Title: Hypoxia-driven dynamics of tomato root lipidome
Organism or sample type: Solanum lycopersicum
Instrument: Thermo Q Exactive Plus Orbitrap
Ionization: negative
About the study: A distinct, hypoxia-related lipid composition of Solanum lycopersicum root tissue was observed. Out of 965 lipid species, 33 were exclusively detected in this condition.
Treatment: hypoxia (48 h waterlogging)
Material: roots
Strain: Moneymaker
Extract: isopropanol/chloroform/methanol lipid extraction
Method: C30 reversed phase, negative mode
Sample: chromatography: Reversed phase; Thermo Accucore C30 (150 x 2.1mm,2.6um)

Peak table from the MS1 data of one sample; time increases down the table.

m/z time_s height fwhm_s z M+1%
115.9604 446 1.3e5 24 - -
112.9808 447 1.2e5 16 - -
113.0237 447 1.1e5 10 - -
627.4115 447 9.4e4 22 1 59
369.1738 447 8.6e4 19 - -
159.0407 447 6.3e4 10 - -
112.9801 449 1.1e5 19 - -
112.9976 449 5.6e4 10 - -
525.3795 450 7.3e4 21 - -
115.8794 451 1.4e5 17 - -
703.5056 452 5.6e4 7 - -
117.9237 455 1.8e5 38 - -
113.0230 455 1.7e5 24 - -
112.9800 455 1.3e5 12 - -
414.1716 455 1.2e5 16 - -
465.3043 455 8.3e4 22 1 47
112.9803 457 1.3e5 28 - -
158.9677 457 1.1e5 38 - -
158.9689 457 1.1e5 25 - -
151.9878 458 7.1e4 168 - -
403.3065 458 6.7e4 9 - -
115.9592 460 1.3e5 16 1 15
100.9245 461 4.8e5 27 - -
341.2699 466 7.3e4 20 - -
613.4325 466 5.4e4 14 1 36
639.4478 466 4.8e4 6 - -
144.9277 468 9.0e4 25 - -
513.3795 469 1.3e5 25 1 41
605.4059 469 8.0e4 6 - -
561.3795 471 2.1e5 10 1 33
641.4272 473 2.7e5 11 1 34
642.3469 473 9.3e4 10 1 51
628.2948 473 4.7e4 10 - -
115.9151 474 1.3e5 38 - -
100.9245 476 4.6e5 18 - -
112.9977 476 7.7e4 27 - -
113.0232 479 1.8e5 16 - -
335.9122 479 7.6e4 35 - -
115.8801 481 8.0e4 16 - -
112.9464 481 7.1e4 13 - -
144.8674 481 5.3e4 16 - -
158.8920 482 7.1e4 22 - -
113.0235 484 1.9e5 11 - -
115.9602 484 1.3e5 8 - -
112.9799 484 1.1e5 18 - -
115.9153 487 1.4e5 58 - -
116.9237 487 1.0e5 34 - -
605.4061 489 1.9e5 19 - -
115.8783 489 1.3e5 50 - -
144.9160 489 1.0e5 6 - -
610.4088 489 9.9e4 19 1 47
144.8654 489 9.7e4 64 - -
499.3641 489 5.5e4 19 - -
117.9237 490 1.9e5 78 - -
527.3950 490 7.0e4 10 - -
200.8840 490 5.9e4 72 - -
627.4478 492 1.5e5 8 1 45
193.0377 492 9.2e4 222 - -
116.9313 492 8.0e4 10 - -
159.0409 492 6.6e4 14 - -
606.4092 493 8.9e4 16 - -
203.8830 493 5.3e4 48 - -
159.8928 495 1.2e5 216 - -
144.9283 495 1.1e5 29 - -
158.8920 495 6.3e4 21 - -
112.9808 497 1.0e5 21 - -
158.9680 497 9.4e4 29 - -
144.8662 497 9.0e4 10 - -
193.9305 497 7.9e4 29 - -
116.8859 497 7.6e4 94 - -
112.9977 497 5.2e4 16 - -
130.9277 498 3.7e5 108 - -
131.9144 498 3.1e5 198 - -
210.9158 500 1.4e5 139 - -
116.9314 500 7.4e4 61 - -
353.3063 500 4.9e4 21 - -
580.3620 501 3.5e5 13 1 30
115.9592 501 1.3e5 27 - -
160.8916 501 1.1e5 96 - -
332.8265 501 1.1e5 184 - -
144.9780 501 8.3e4 59 - -
206.8826 501 8.3e4 72 - -
116.9678 501 7.8e4 69 - -
792.4821 501 7.7e4 18 1 75
204.8819 501 6.7e4 38 - -
100.9446 501 5.7e4 65 - -
449.3637 503 2.7e5 10 1 34
115.9405 503 1.0e5 72 - -
100.9245 505 4.5e5 58 - -
522.3564 505 4.1e5 18 1 33
144.9161 505 9.0e4 33 - -
102.9321 505 6.0e4 77 - -
112.9977 506 6.2e4 16 - -
923.5060 508 1.0e5 10 1 51
274.8958 508 1.0e5 135 - -
112.9874 508 9.9e4 16 - -
781.4751 508 5.4e4 14 - -
112.9799 509 1.2e5 24 - -
734.4763 509 7.3e4 11 - -
840.5393 511 6.1e4 37 - -
113.0240 513 9.3e4 6 - -
158.9107 513 6.1e4 19 - -
115.9605 514 1.2e5 21 - -
144.9800 514 7.7e4 19 - -
159.0407 514 6.9e4 14 - -
116.9689 514 6.4e4 11 - -
641.4634 516 3.7e5 8 1 40
112.9790 516 1.0e5 5 - -
327.2905 517 1.8e5 11 1 22
127.0388 517 8.9e4 80 - -
729.1781 517 7.7e4 6 1 59
695.4741 517 7.2e4 19 - -
158.8920 517 4.9e4 11 - -
513.3795 519 1.5e5 18 1 35
115.9155 519 1.5e5 51 - -
704.4292 519 5.8e4 10 1 49
112.9800 521 1.2e5 10 - -
193.9305 522 6.1e4 21 - -
461.3638 522 6.0e4 14 - -
567.3669 522 5.7e4 14 - -
116.9237 524 7.9e4 16 - -
744.4821 524 5.6e4 9 - -
112.9446 525 1.4e5 48 - -
399.3478 527 1.2e5 16 1 32
113.0230 528 1.9e5 13 - -
112.9802 528 1.4e5 14 - -
158.9678 528 9.6e4 38 - -
117.9177 532 5.3e5 37 - -
542.1648 532 1.5e5 11 1 31
248.9602 532 1.2e5 11 - -
116.9323 532 6.7e4 17 - -
129.0180 533 1.6e5 184 - -
115.9605 533 1.1e5 13 - -
159.0407 533 7.9e4 6 - -
794.4978 533 6.6e4 8 1 45
113.9875 535 5.0e5 33 - -
259.9006 535 4.7e5 419 - -
226.9780 535 4.5e5 17 1 6
112.9458 535 1.5e5 13 - -
334.8547 535 1.1e5 136 - -
280.8982 535 8.9e4 11 - -
158.9897 535 6.4e4 45 - -
119.9332 535 5.3e4 38 - -
130.9277 536 3.4e5 13 - -
336.8556 536 1.5e5 49 - -
112.9881 536 1.5e5 75 - -
528.3987 536 1.2e5 16 1 26
158.9087 536 9.8e4 13 - -
330.8570 536 9.7e4 24 - -
144.9282 536 8.0e4 48 - -
332.8553 536 6.2e4 30 - -
249.1316 536 5.6e4 13 - -
132.9273 536 4.8e4 86 - -
399.1842 536 4.7e4 11 - -
593.4059 538 1.9e5 8 1 30
283.2643 538 1.4e5 13 - -
158.9812 538 1.4e5 91 - -
158.9680 538 1.1e5 27 - -
329.2698 538 8.5e4 16 - -
629.1264 538 5.1e4 40 1 57
216.8791 540 2.5e5 42 - -
159.0387 540 9.8e4 14 - -
186.8872 540 6.0e4 67 - -
597.1885 540 5.7e4 24 1 48
150.8884 540 4.8e4 38 - -
643.1789 541 1.5e5 19 1 42
144.9790 541 6.4e4 21 - -
655.4794 541 5.0e4 18 - -
619.4215 543 3.4e5 17 - -
394.2750 543 1.4e5 10 1 37
261.9141 543 9.5e4 168 - -
192.8896 543 7.0e4 82 - -
527.3952 545 4.0e5 16 - -
112.9803 545 1.5e5 38 - -
158.9678 545 1.0e5 42 - -
145.0494 546 3.3e5 94 1 9
655.4427 546 5.3e4 21 1 42
683.4739 548 1.7e5 19 1 48
121.0281 549 2.7e5 450 - -
620.4249 549 1.4e5 17 1 21
399.3480 552 9.2e4 14 - -
100.9245 554 4.2e5 14 - -
161.8929 554 7.5e4 158 - -
837.4827 556 1.6e5 6 1 57
333.8559 556 9.9e4 46 - -
127.0388 557 9.6e4 22 - -
115.9608 557 8.4e4 21 - -
228.9054 557 7.2e4 43 - -
335.8561 557 7.2e4 64 - -
338.8576 557 6.4e4 43 - -
853.4874 559 3.9e5 8 1 57
303.8985 559 3.8e5 34 1 31
200.8511 559 1.0e5 32 - -
653.4636 559 6.2e4 16 1 44
314.8610 559 5.0e4 26 - -
116.9691 559 4.8e4 16 - -
594.3778 560 1.9e5 13 1 29
794.4979 562 3.3e5 14 1 51
127.0386 562 6.9e4 6 - -
112.9801 565 1.5e5 23 - -
113.0221 565 8.0e4 10 - -
789.4798 567 4.2e5 13 1 53
173.9253 567 1.9e5 85 - -
669.4586 568 1.5e5 16 1 43
608.3933 568 1.3e5 16 1 36
112.9976 568 6.0e4 23 - -
293.8698 568 5.1e4 19 - -
633.4373 570 5.6e4 16 1 55
257.9084 572 1.1e5 34 - -
332.8266 572 1.0e5 29 - -
417.8758 572 9.2e4 31 - -
697.4897 573 2.5e5 13 1 38
842.5553 573 5.1e4 23 - -
341.3062 576 1.6e5 10 1 18
144.9791 576 6.6e4 35 - -
117.9177 578 5.3e5 37 - -
607.4218 578 1.7e5 10 1 36
176.9123 578 1.2e5 14 - -
158.9113 578 4.9e4 24 - -
119.9333 578 4.7e4 61 - -
115.9152 580 1.2e5 40 - -
113.0230 581 2.1e5 27 - -
112.9805 581 1.5e5 30 - -
115.9595 581 1.1e5 24 - -
144.9164 581 7.1e4 18 - -
113.9875 583 5.3e5 70 - -
706.4456 583 1.8e5 14 1 49
112.9463 585 1.3e5 24 - -
765.4713 585 8.1e4 18 1 39
144.8668 585 6.0e4 6 - -
116.8871 585 5.3e4 21 - -
803.1970 586 1.6e5 10 - -
115.8794 586 1.1e5 14 - -
805.1961 586 6.9e4 10 - -
762.4714 586 5.9e4 18 1 51
655.4793 588 5.1e4 13 - -
130.9277 589 4.2e5 50 - -
619.4217 589 3.0e5 13 1 44
157.8999 589 1.2e5 157 - -
193.9306 589 6.3e4 61 - -
683.4741 591 3.4e5 14 1 46
158.9812 591 1.2e5 34 - -
144.9282 591 8.4e4 35 - -
138.0185 592 2.2e5 212 - -
112.9882 592 1.5e5 42 - -
127.0388 592 1.0e5 30 - -
145.0495 594 3.1e5 38 - -
796.5138 594 2.2e5 16 1 49
115.9151 594 1.3e5 27 - -
204.9398 594 6.0e4 19 - -
112.9804 596 1.6e5 18 - -
158.9689 596 1.2e5 27 - -
116.9237 596 9.4e4 11 - -
116.9691 596 6.7e4 16 - -
112.9804 597 1.3e5 24 - -
144.9164 597 8.0e4 31 - -
212.8489 597 5.2e4 34 - -
112.9449 599 1.6e5 35 - -
115.8784 599 1.4e5 26 - -
804.1978 599 1.1e5 8 - -
158.9089 599 1.1e5 27 - -
144.8652 599 8.9e4 24 - -
200.8839 599 5.2e4 16 - -
132.8726 599 4.9e4 19 - -
130.9277 601 3.4e5 67 - -
118.9351 601 1.9e5 300 - -
115.9154 601 1.3e5 34 - -
158.9676 601 1.2e5 54 - -
417.8758 601 8.7e4 11 - -
115.9405 601 8.2e4 42 - -
590.4465 601 7.0e4 13 - -
604.4620 601 6.9e4 11 - -
204.8819 601 6.2e4 62 - -
142.9795 601 4.7e4 14 - -
113.0232 602 2.0e5 6 - -
633.4374 602 1.5e5 11 1 42
115.9604 602 1.3e5 19 - -
158.9813 602 1.2e5 79 - -
159.0393 602 9.8e4 64 - -
116.9316 602 8.4e4 11 - -
144.9795 602 7.6e4 32 - -
477.3949 604 3.3e5 19 1 25
176.9124 604 2.7e5 6 - -
112.9880 604 1.5e5 29 - -
711.5057 604 5.5e4 18 - -
214.8588 604 5.4e4 16 - -
591.3882 605 5.9e4 18 - -
638.4403 607 2.7e5 14 1 34
551.1986 607 8.9e4 16 - -
597.1887 609 1.4e5 17 1 39
407.1688 609 8.5e4 40 - -
669.4952 612 9.8e4 14 1 29
112.9976 612 7.2e4 35 - -
730.5114 612 7.2e4 9 - -
839.4983 613 2.7e5 8 1 50
112.9800 613 1.5e5 27 - -
829.4875 613 9.6e4 9 1 36
708.4612 613 9.4e4 16 1 48
112.9908 613 5.5e4 24 - -
697.4897 615 5.0e5 14 1 37
817.4874 616 2.1e5 17 1 53
112.9461 616 1.3e5 16 - -
728.5323 616 6.6e4 8 1 41
691.4344 618 1.3e5 27 1 42
109.0664 618 1.3e5 14 - -
437.2057 618 1.2e5 17 1 21
144.9276 618 5.0e4 13 - -
608.3935 620 1.2e5 15 1 42
219.1750 620 8.5e4 8 - -
113.0229 623 2.0e5 26 - -
189.8882 623 7.9e4 19 - -
116.8870 623 5.1e4 11 - -
144.8669 623 4.9e4 8 - -
260.8990 624 1.1e5 48 - -
192.8896 624 7.8e4 40 - -
838.4329 624 6.3e4 15 - -
212.8489 624 5.8e4 19 - -
791.4956 624 5.8e4 13 - -
622.4096 624 5.2e4 14 - -
117.9177 626 4.8e5 16 - -
220.8770 626 3.5e5 18 - -
259.9006 626 3.2e5 50 - -
219.8781 626 3.1e5 21 - -
136.8904 626 2.8e5 11 - -
201.8584 626 1.9e5 48 - -
221.8783 626 1.8e5 15 - -
190.8876 626 1.8e5 15 - -
336.8556 626 1.7e5 48 - -
224.8798 626 1.6e5 63 - -
256.9063 626 1.5e5 50 - -
187.8880 626 1.5e5 13 - -
188.8869 626 1.4e5 10 - -
333.8559 626 1.2e5 50 - -
334.8547 626 1.1e5 52 - -
157.8999 626 1.1e5 19 - -
184.8890 626 1.0e5 16 - -
330.8570 626 1.0e5 10 - -
135.8936 626 9.2e4 13 - -
198.8637 626 8.2e4 50 - -
335.8560 626 7.8e4 11 - -
338.8577 626 7.0e4 13 - -
332.8553 626 6.2e4 50 - -
280.8983 626 4.7e4 16 - -
222.8777 628 4.7e5 45 - -
218.8774 628 1.7e5 43 - -
643.1786 628 1.6e5 37 1 59
806.4975 628 1.1e5 18 1 46
144.9280 628 7.4e4 18 - -
176.9123 629 1.2e5 13 - -
115.8791 629 1.1e5 16 - -
818.4911 629 7.0e4 8 - -
112.9800 633 1.4e5 16 - -
574.4514 633 8.2e4 16 - -
770.4979 633 5.4e4 13 - -
160.9344 634 1.4e5 47 - -
158.9898 634 5.1e4 79 - -
810.5291 636 1.4e5 11 1 47
591.4301 636 1.3e5 8 - -
112.9461 636 1.3e5 19 - -
115.8797 636 9.7e4 19 - -
158.9109 636 6.9e4 19 - -
144.8669 636 5.6e4 19 - -
401.3272 636 4.8e4 11 - -
789.5156 637 1.4e5 8 1 55
115.9152 637 1.1e5 23 - -
437.2055 637 1.0e5 21 - -
583.1364 637 8.7e4 21 1 37
629.1263 637 5.8e4 18 - -
112.9976 637 5.5e4 13 - -
117.9177 639 5.2e5 10 - -
116.9227 639 8.7e4 11 - -
843.5028 639 7.6e4 8 1 68
784.5131 639 7.3e4 23 - -
314.8610 639 5.5e4 40 - -
228.8535 639 5.0e4 31 - -
772.5138 641 2.8e5 13 1 46
711.5054 641 8.0e4 14 - -
115.9405 641 7.9e4 58 - -
144.9787 641 7.0e4 42 - -
303.8985 644 3.4e5 48 - -
213.9102 644 1.9e5 52 1 17
112.9803 644 1.4e5 27 - -
115.9153 644 1.2e5 19 - -
805.4868 644 9.5e4 10 - -
417.8757 644 9.4e4 37 - -
729.4716 644 8.6e4 14 1 58
203.8831 644 6.7e4 45 - -
180.8831 644 6.2e4 32 - -
767.4872 645 3.9e5 10 1 51
115.9156 645 1.1e5 14 - -
206.8826 645 9.5e4 43 - -
200.8508 645 9.3e4 48 - -
160.8916 647 1.3e5 128 - -
160.9900 647 1.0e5 55 - -
343.8525 647 7.2e4 37 - -
274.8959 647 6.9e4 50 - -
342.8550 649 2.4e5 50 - -
156.8938 649 1.1e5 210 - -
304.8986 649 8.7e4 37 - -
214.9087 649 5.7e4 48 - -
